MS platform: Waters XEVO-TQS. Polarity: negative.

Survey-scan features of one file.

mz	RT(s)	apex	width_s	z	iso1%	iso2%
299.098	34	2.2e7	8	-	-	-
298.650	34	2.0e7	8	-	-	-
339.365	37	1.3e8	13	-	-	-
339.301	37	1.3e8	13	-	-	-
339.237	37	1.3e8	13	-	-	-
339.109	37	1.3e8	11	-	-	-
339.045	37	1.3e8	13	-	-	-
338.981	37	1.3e8	11	-	-	-
339.429	37	1.3e8	11	-	-	-
338.917	37	1.3e8	13	-	-	-
338.853	37	1.3e8	16	-	-	-
339.173	37	1.3e8	13	-	-	-
325.153	37	1.3e8	13	-	-	-
325.217	37	1.2e8	13	-	-	-
325.089	37	1.2e8	13	-	-	-
325.025	37	1.2e8	13	-	-	-
324.961	37	1.2e8	13	-	-	-
325.281	37	1.1e8	13	-	-	-
324.833	37	1.1e8	13	-	-	-
472.898	37	1.1e8	11	-	-	-
473.026	37	1.1e8	11	-	-	-
324.897	37	1.1e8	13	-	-	-
325.345	37	1.1e8	13	-	-	-
472.834	37	1.1e8	11	-	-	-
324.769	37	1.1e8	16	-	-	-
472.962	37	1.0e8	11	-	-	-
324.705	37	1.0e8	13	-	-	-
472.770	37	1.0e8	11	-	-	-
222.916	37	9.9e7	18	-	-	-
325.409	37	9.0e7	13	-	-	-
324.641	37	8.9e7	16	-	-	-
325.473	37	6.9e7	16	-	-	-
223.301	37	5.7e7	21	-	-	-
311.070	37	3.9e7	13	-	-	-
223.941	37	2.6e7	18	-	-	-
223.813	37	2.4e7	27	-	-	-
223.877	37	2.3e7	33	-	-	-
298.778	37	2.2e7	11	-	-	-
298.970	37	2.1e7	8	-	-	-
299.034	37	2.1e7	8	-	-	-
223.749	37	1.9e7	21	-	-	-
298.714	37	1.9e7	11	-	-	-
223.621	37	1.8e7	21	-	-	-
299.162	37	1.7e7	13	-	-	-
298.906	37	1.7e7	8	-	-	-
298.522	37	1.6e7	8	-	-	-
283.222	42	1.3e8	11	-	-	-
283.286	42	1.3e8	11	-	-	-
283.350	42	1.3e8	11	-	-	-
283.414	42	1.3e8	11	-	-	-
283.478	42	1.3e8	11	-	-	-
283.158	42	1.3e8	11	-	-	-
254.670	42	1.3e8	16	-	-	-
254.734	42	1.3e8	13	-	-	-
254.798	42	1.3e8	22	-	-	-
254.862	42	1.3e8	22	-	-	-
254.926	42	1.3e8	22	-	-	-
254.990	42	1.3e8	25	-	-	-
255.054	42	1.3e8	25	-	-	-
283.030	42	1.3e8	11	-	-	-
282.902	42	1.3e8	11	-	-	-
255.502	42	1.3e8	11	-	-	-
255.438	42	1.3e8	22	-	-	-
255.374	42	1.3e8	22	-	-	-
255.310	42	1.3e8	22	-	-	-
255.246	42	1.3e8	25	-	-	-
255.182	42	1.3e8	25	-	-	-
255.118	42	1.3e8	25	-	-	-
283.094	42	1.3e8	11	-	-	-
282.838	42	1.3e8	11	-	-	-
282.966	42	1.3e8	11	-	-	-
450.109	42	1.3e8	16	-	-	-
282.774	42	1.3e8	11	-	-	-
450.173	42	1.3e8	16	-	-	-
449.981	42	1.3e8	16	-	-	-
255.566	42	1.3e8	16	-	-	-
450.237	42	1.3e8	13	-	-	-
254.606	42	1.3e8	13	-	-	-
450.302	42	1.2e8	16	-	-	-
450.366	42	1.2e8	16	-	-	-
449.789	42	1.1e8	16	-	-	-
282.710	42	1.1e8	11	-	-	-
450.430	42	1.0e8	16	-	-	-
283.542	42	1.0e8	11	-	-	-
451.646	42	9.8e7	18	-	-	-
450.494	42	9.0e7	16	-	-	-
451.582	42	8.1e7	13	-	-	-
282.646	42	7.9e7	11	-	-	-
283.606	42	7.5e7	13	-	-	-
450.558	42	7.0e7	18	-	-	-
450.622	42	6.0e7	16	-	-	-
283.670	42	5.3e7	16	-	-	-
451.518	42	4.7e7	13	-	-	-
450.686	42	4.4e7	11	-	-	-
450.750	42	3.7e7	11	-	-	-
451.070	42	3.6e7	13	-	-	-
284.310	42	3.6e7	16	-	-	-
451.390	42	3.1e7	21	-	-	-
216.899	45	4.2e7	20	-	-	-
216.963	45	4.2e7	25	-	-	-
217.027	45	3.8e7	22	-	-	-
217.091	45	3.4e7	22	-	-	-
217.155	45	3.4e7	27	-	-	-
217.219	45	2.6e7	30	-	-	-
214.850	47	2.4e7	17	-	-	-
214.786	47	1.9e7	27	-	-	-
214.658	47	1.8e7	22	-	-	-
214.594	47	1.7e7	20	-	-	-
215.042	47	1.4e7	25	-	-	-
212.545	47	1.4e7	22	-	-	-
215.106	47	1.1e7	22	-	-	-
216.386	47	1.1e7	27	-	-	-
124.067	50	1.4e7	80	-	-	-
212.673	50	1.2e7	20	-	-	-
212.801	53	1.7e7	20	-	-	-
116.769	53	1.5e7	51	-	-	-
203.710	53	1.4e7	20	-	-	-
178.614	53	1.4e7	59	-	-	-
203.646	53	1.3e7	20	-	-	-
116.833	53	1.3e7	54	-	-	-
206.015	53	1.3e7	14	-	-	-
116.512	53	1.3e7	27	-	-	-
212.993	53	1.3e7	20	-	-	-
141.289	53	1.2e7	27	-	-	-
203.838	53	1.2e7	22	-	-	-
205.823	53	1.1e7	25	-	-	-
205.695	53	1.1e7	25	-	-	-
205.887	53	1.1e7	25	-	-	-
205.951	53	1.0e7	27	-	-	-
178.550	53	9.3e6	67	-	-	-
125.604	53	8.9e6	72	-	-	-
325.089	55	6.7e7	12	-	-	-
325.025	55	6.2e7	12	-	-	-
324.897	55	6.1e7	12	-	-	-
325.153	55	6.0e7	12	-	-	-
325.281	55	5.8e7	12	-	-	-
325.217	55	5.7e7	12	-	-	-
325.345	55	5.5e7	12	-	-	-
324.961	55	5.4e7	12	-	-	-
311.070	55	5.4e7	12	-	-	-
324.833	55	5.4e7	12	-	-	-
311.198	55	5.2e7	12	-	-	-
324.769	55	5.2e7	12	-	-	-
311.005	55	5.2e7	12	-	-	-
311.133	55	5.1e7	12	-	-	-
310.877	55	4.9e7	12	-	-	-
310.941	55	4.8e7	12	-	-	-
310.749	55	4.8e7	12	-	-	-
311.262	55	4.7e7	12	-	-	-
325.409	55	4.6e7	12	-	-	-
310.813	55	4.5e7	12	-	-	-
324.705	55	4.4e7	12	-	-	-
310.685	55	4.2e7	12	-	-	-
311.326	55	4.0e7	12	-	-	-
61.899	55	4.0e7	9	-	-	-
339.173	55	4.0e7	12	-	-	-
324.577	55	3.9e7	12	-	-	-
338.981	55	3.8e7	12	-	-	-
62.091	55	3.7e7	9	-	-	-
61.771	55	3.7e7	9	-	-	-
61.963	55	3.6e7	9	-	-	-
62.027	55	3.6e7	9	-	-	-
62.155	55	3.4e7	9	-	-	-
61.643	55	3.4e7	14	-	-	-
310.557	55	3.3e7	12	-	-	-
61.835	55	3.3e7	9	-	-	-
310.621	55	3.3e7	12	-	-	-
311.390	55	3.2e7	12	-	-	-
338.725	55	3.1e7	9	-	-	-
61.707	55	3.1e7	9	-	-	-
338.789	55	3.0e7	12	-	-	-
62.219	55	2.8e7	9	-	-	-
61.579	55	2.8e7	12	-	-	-
338.661	55	2.8e7	9	-	-	-
178.870	55	2.5e7	54	-	-	-
325.537	55	2.5e7	9	-	-	-
311.454	55	2.3e7	12	-	-	-
179.190	55	2.3e7	54	-	-	-
178.998	55	2.2e7	62	-	-	-
339.493	55	2.2e7	12	-	-	-
179.126	55	2.2e7	62	-	-	-
178.934	55	2.1e7	62	-	-	-
116.897	55	1.9e7	43	-	-	-
178.742	55	1.9e7	59	-	-	-
178.806	55	1.9e7	62	-	-	-
117.025	55	1.8e7	49	-	-	-
116.961	55	1.8e7	49	-	-	-
179.062	55	1.8e7	62	-	-	-
115.232	55	1.8e7	51	-	-	-
178.678	55	1.8e7	56	-	-	-
338.597	55	1.7e7	12	-	-	-
311.518	55	1.7e7	14	-	-	-
114.400	55	1.7e7	51	-	-	-
116.704	55	1.6e7	54	-	-	-
179.254	55	1.5e7	59	-	-	-
312.222	55	1.5e7	12	-	-	-
117.153	55	1.4e7	46	-	-	-
179.318	55	1.4e7	56	-	-	-
203.902	55	1.4e7	22	-	-	-
116.576	55	1.4e7	46	-	-	-
312.158	55	1.4e7	17	-	-	-
203.774	55	1.4e7	20	-	-	-
150.893	55	1.2e7	54	-	-	-
204.030	55	1.2e7	17	-	-	-
203.966	55	1.2e7	20	-	-	-
117.217	55	1.1e7	25	-	-	-
151.085	55	1.1e7	56	-	-	-
150.957	55	1.1e7	59	-	-	-
150.765	55	1.1e7	56	-	-	-
151.021	55	1.1e7	59	-	-	-
205.631	55	1.1e7	27	-	-	-
115.296	55	1.0e7	27	-	-	-
150.637	55	9.3e6	56	-	-	-
745.129	59	1.3e8	9	-	-	-
745.257	59	1.3e8	9	-	-	-
745.193	59	1.3e8	9	-	-	-
720.871	59	1.3e8	9	-	-	-
721.063	59	1.3e8	12	-	-	-
721.319	59	1.3e8	12	-	-	-
718.567	59	1.2e8	12	-	-	-
746.282	59	1.0e8	9	-	-	-
745.898	59	1.0e8	9	-	-	-
746.090	59	9.8e7	9	-	-	-
717.030	59	9.8e7	12	-	-	-
746.602	59	7.5e7	12	-	-	-
297.050	59	5.1e7	12	-	-	-
296.986	59	5.1e7	12	-	-	-
297.114	59	5.0e7	12	-	-	-
296.922	59	4.7e7	12	-	-	-
296.794	59	4.4e7	12	-	-	-
297.178	59	4.4e7	14	-	-	-
296.858	59	4.3e7	12	-	-	-
297.242	59	4.3e7	12	-	-	-
296.730	59	4.0e7	14	-	-	-
296.602	59	4.0e7	17	-	-	-
296.666	59	3.9e7	14	-	-	-
297.306	59	3.8e7	14	-	-	-
297.370	59	3.0e7	35	-	-	-
688.163	62	1.3e8	12	-	-	-
688.355	62	1.3e8	12	-	-	-
688.419	62	1.3e8	12	-	-	-
688.227	62	1.3e8	12	-	-	-
688.291	62	1.3e8	12	-	-	-
688.035	62	1.2e8	12	-	-	-
688.483	62	1.2e8	12	-	-	-
688.099	62	1.2e8	12	-	-	-
687.971	62	1.2e8	12	-	-	-
687.907	62	1.1e8	12	-	-	-
687.843	62	1.1e8	12	-	-	-
688.547	62	1.1e8	12	-	-	-
688.611	62	9.6e7	12	-	-	-
687.779	62	9.5e7	14	-	-	-
688.675	62	9.5e7	14	-	-	-
688.739	62	8.2e7	14	-	-	-
687.715	62	7.4e7	14	-	-	-
688.803	62	6.8e7	14	-	-	-
688.931	62	6.2e7	14	-	-	-
688.867	62	6.1e7	14	-	-	-
689.251	62	5.9e7	14	-	-	-
689.123	62	5.8e7	14	-	-	-
689.187	62	5.8e7	14	-	-	-
689.315	62	5.7e7	14	-	-	-
689.379	62	5.5e7	17	-	-	-
688.995	62	5.4e7	14	-	-	-
689.507	62	5.3e7	14	-	-	-
689.443	62	5.3e7	14	-	-	-
689.571	62	4.4e7	14	-	-	-
117.089	62	1.6e7	49	-	-	-
114.464	67	1.6e7	56	-	-	-
125.732	67	1.0e7	78	-	-	-
150.701	67	9.3e6	56	-	-	-
126.052	67	9.1e6	66	-	-	-
483.012	75	5.0e7	18	-	-	-
483.204	75	4.6e7	18	-	-	-
482.884	75	4.6e7	18	-	-	-
483.076	75	4.4e7	18	-	-	-
482.948	75	3.6e7	18	-	-	-
482.820	75	3.3e7	18	-	-	-
482.756	75	3.2e7	18	-	-	-
480.579	75	2.1e7	24	-	-	-
481.091	78	5.3e7	13	-	-	-
481.155	78	4.5e7	16	-	-	-
481.027	78	4.5e7	16	-	-	-
480.771	78	4.4e7	16	-	-	-
480.963	78	4.4e7	18	-	-	-
481.219	78	4.3e7	13	-	-	-
481.348	78	4.2e7	16	-	-	-
480.835	78	4.2e7	16	-	-	-
480.899	78	4.1e7	16	-	-	-
481.283	78	4.0e7	18	-	-	-
480.707	78	3.3e7	18	-	-	-
481.412	78	3.2e7	16	-	-	-
480.643	78	3.0e7	16	-	-	-
481.476	78	2.8e7	16	-	-	-
481.540	78	2.3e7	13	-	-	-
481.604	78	2.0e7	11	-	-	-
241.994	83	4.3e7	24	-	-	-
241.930	83	4.1e7	21	-	-	-
242.314	83	4.0e7	16	-	-	-
242.186	83	4.0e7	24	-	-	-
242.250	83	3.7e7	24	-	-	-
241.866	83	3.7e7	24	-	-	-
242.122	83	3.7e7	30	-	-	-
241.674	83	2.7e7	18	-	-	-
242.506	83	2.1e7	13	-	-	-
140.585	83	1.4e7	64	-	-	-
140.521	85	8.9e6	40	-	-	-
141.353	93	8.3e6	42	-	-	-
478.083	99	6.6e7	11	-	-	-
478.019	99	6.6e7	11	-	-	-
477.955	99	6.4e7	11	-	-	-
477.891	99	6.3e7	11	-	-	-
478.275	99	6.2e7	11	-	-	-
478.211	99	6.1e7	11	-	-	-
478.339	99	5.9e7	11	-	-	-
478.147	99	5.9e7	11	-	-	-
477.827	99	5.4e7	11	-	-	-
478.467	99	5.4e7	11	-	-	-
477.763	99	5.1e7	11	-	-	-
478.403	99	4.9e7	11	-	-	-
477.699	99	4.8e7	11	-	-	-
478.531	99	4.1e7	11	-	-	-
477.635	99	3.3e7	8	-	-	-
478.595	99	2.7e7	11	-	-	-
478.659	99	2.4e7	11	-	-	-
479.043	99	2.2e7	8	-	-	-
477.571	99	2.1e7	8	-	-	-
478.723	99	2.1e7	13	-	-	-
478.851	99	2.0e7	8	-	-	-
478.787	99	1.7e7	8	-	-	-
478.979	99	1.7e7	16	-	-	-
478.915	99	1.6e7	8	-	-	-
479.107	99	1.6e7	13	-	-	-
479.299	99	1.5e7	16	-	-	-
479.171	99	1.5e7	8	-	-	-
479.235	99	1.4e7	13	-	-	-
479.427	99	1.4e7	16	-	-	-
479.363	99	1.3e7	13	-	-	-
479.491	99	1.2e7	16	-	-	-
479.619	99	8.8e6	16	-	-	-
452.222	101	1.3e8	11	-	-	-
452.158	101	1.3e8	11	-	-	-
452.094	101	1.3e8	11	-	-	-
452.030	101	1.3e8	11	-	-	-
451.966	101	1.3e8	11	-	-	-
451.902	101	1.3e8	11	-	-	-
451.838	101	1.3e8	11	-	-	-
451.774	101	1.3e8	11	-	-	-
452.286	101	1.3e8	11	-	-	-
452.350	101	1.3e8	11	-	-	-
452.414	101	1.3e8	11	-	-	-
451.710	101	1.3e8	11	-	-	-
452.478	101	1.3e8	11	-	-	-
451.646	101	1.2e8	11	-	-	-
452.542	101	1.1e8	11	-	-	-
452.606	101	8.1e7	8	-	-	-
451.582	101	7.9e7	11	-	-	-
452.670	101	6.3e7	8	-	-	-
452.798	101	5.7e7	11	-	-	-
452.734	101	5.5e7	8	-	-	-
452.926	101	5.3e7	8	-	-	-
452.990	101	5.2e7	8	-	-	-
453.054	101	5.1e7	11	-	-	-
453.182	101	5.1e7	11	-	-	-
453.310	101	5.0e7	8	-	-	-
453.118	101	4.9e7	8	-	-	-
453.246	101	4.8e7	11	-	-	-
453.374	101	4.5e7	8	-	-	-
452.862	101	4.5e7	8	-	-	-
453.438	101	4.0e7	8	-	-	-
453.502	101	3.0e7	8	-	-	-
453.566	101	2.2e7	8	-	-	-
453.630	101	1.8e7	8	-	-	-
534.093	101	1.6e7	8	-	-	-
533.965	101	1.6e7	11	-	-	-
534.157	101	1.5e7	11	-	-	-
534.029	101	1.4e7	8	-	-	-
533.837	101	1.4e7	8	-	-	-
534.285	101	1.3e7	11	-	-	-
534.221	101	1.3e7	8	-	-	-
534.349	101	1.3e7	16	-	-	-
533.901	101	1.2e7	16	-	-	-
453.694	101	1.1e7	8	-	-	-
533.773	101	1.0e7	13	-	-	-
454.142	101	9.4e6	8	-	-	-
533.709	101	8.6e6	18	-	-	-
534.477	101	8.0e6	18	-	-	-
449.981	104	1.3e8	18	-	-	-
449.917	104	1.3e8	16	-	-	-
449.853	104	1.3e8	18	-	-	-
449.789	104	1.3e8	11	-	-	-
449.725	104	1.3e8	11	-	-	-
449.661	104	1.3e8	11	-	-	-
450.045	104	1.3e8	18	-	-	-
450.109	104	1.3e8	18	-	-	-
450.173	104	1.3e8	18	-	-	-
450.237	104	1.3e8	11	-	-	-
450.302	104	1.3e8	18	-	-	-
450.366	104	1.3e8	11	-	-	-
450.430	104	1.3e8	11	-	-	-
